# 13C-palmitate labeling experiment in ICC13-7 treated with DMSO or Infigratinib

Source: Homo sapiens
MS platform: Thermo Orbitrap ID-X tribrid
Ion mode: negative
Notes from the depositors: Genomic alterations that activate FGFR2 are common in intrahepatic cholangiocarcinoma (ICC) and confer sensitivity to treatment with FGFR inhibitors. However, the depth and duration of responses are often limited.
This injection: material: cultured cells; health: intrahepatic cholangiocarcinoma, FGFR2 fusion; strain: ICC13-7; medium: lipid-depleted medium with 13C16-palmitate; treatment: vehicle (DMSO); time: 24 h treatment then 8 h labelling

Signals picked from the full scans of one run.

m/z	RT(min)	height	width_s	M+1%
170.095	3.44	1.1e5	4	-
155.002	3.44	9.9e4	4	-
114.031	3.44	9.7e4	10	-
149.044	3.46	9.5e5	4	-
258.096	3.46	9.0e5	9	-
119.071	3.46	7.9e5	3	6
145.087	3.46	6.6e5	6	16
184.020	3.46	5.9e5	5	14
215.090	3.46	5.2e5	9	-
141.056	3.46	5.0e5	6	-
100.004	3.46	3.8e5	6	-
296.082	3.46	3.6e5	6	-
101.061	3.46	3.5e5	9	6
177.032	3.46	3.0e5	4	-
257.139	3.46	2.5e5	6	-
373.195	3.46	2.5e5	13	-
375.175	3.46	2.0e5	13	-
220.065	3.46	1.8e5	9	-
332.169	3.46	1.8e5	9	-
416.201	3.46	1.6e5	13	-
271.155	3.46	1.6e5	9	-
158.082	3.46	1.2e5	15	-
428.201	3.46	1.2e5	11	-
181.087	3.46	1.2e5	6	-
457.228	3.46	1.1e5	13	-
149.546	3.46	1.1e5	3	-
106.981	3.46	1.1e5	4	-
138.056	3.46	1.0e5	4	-
132.012	3.47	1.3e6	3	3
117.929	3.47	2.8e5	7	-
129.019	3.47	1.3e5	5	-
157.042	3.47	1.0e5	7	-
73.030	3.49	6.0e5	11	-
186.063	3.49	1.2e5	4	-
421.130	3.49	1.0e5	9	-
77.970	3.49	9.7e4	327	-
132.012	3.51	1.6e6	6	2
119.071	3.51	1.5e6	8	3
134.895	3.51	1.2e6	18	-
131.071	3.51	4.3e5	11	-
189.034	3.51	3.0e5	4	7
141.924	3.51	2.6e5	9	-
202.081	3.51	1.0e5	6	-
176.043	3.51	1.0e5	7	16
100.986	3.51	9.6e4	5	-
76.970	3.53	1.7e6	20	-
117.929	3.53	3.5e5	7	-
130.051	3.53	1.3e5	3	-
403.120	3.53	1.2e5	11	-
110.976	3.54	3.3e5	9	-
159.066	3.54	2.4e5	18	-
143.108	3.54	2.0e5	11	12
103.040	3.54	1.8e5	9	-
144.030	3.54	1.4e5	5	-
212.075	3.57	1.0e6	58	-
71.025	3.57	2.8e5	31	-
95.980	3.57	1.6e5	59	-
184.009	3.57	1.1e5	4	-
176.043	3.57	1.0e5	9	15
134.895	3.58	7.3e5	10	-
157.051	3.58	3.2e5	7	-
194.906	3.58	1.2e5	9	-
130.051	3.60	3.2e5	9	6
88.040	3.60	1.1e5	15	-
119.071	3.62	7.1e5	5	-
129.019	3.62	2.6e5	4	-
166.018	3.62	1.4e5	10	-
207.069	3.64	1.1e6	31	-
134.895	3.64	7.1e5	3	-
157.123	3.64	3.5e5	20	-
117.929	3.64	2.7e5	9	10
115.077	3.64	2.3e5	9	-
134.047	3.64	2.2e5	5	-
115.004	3.65	4.1e5	5	-
115.040	3.65	3.6e5	7	-
180.058	3.65	2.6e5	5	-
228.127	3.67	1.9e5	22	-
100.986	3.67	1.2e5	20	-
119.071	3.69	5.6e5	7	-
129.019	3.69	2.2e5	11	-
121.041	3.71	3.0e5	11	-
194.906	3.71	1.7e5	11	-
182.013	3.73	1.6e6	9	-
115.004	3.73	5.7e5	7	3
180.058	3.73	4.2e5	4	-
115.040	3.73	3.9e5	16	-
141.924	3.73	2.0e5	6	-
119.071	3.75	4.5e5	7	-
129.056	3.75	2.8e5	20	-
190.054	3.75	1.2e5	19	-
178.051	3.76	1.1e6	13	-
192.067	3.76	3.3e5	16	-
117.929	3.76	3.1e5	28	-
103.040	3.76	2.2e5	18	-
131.071	3.79	1.4e5	13	-
147.066	3.79	1.1e5	15	-
116.929	3.80	1.2e6	4	-
182.013	3.80	1.1e6	8	-
175.043	3.80	9.2e5	10	16
178.051	3.80	6.9e5	7	17
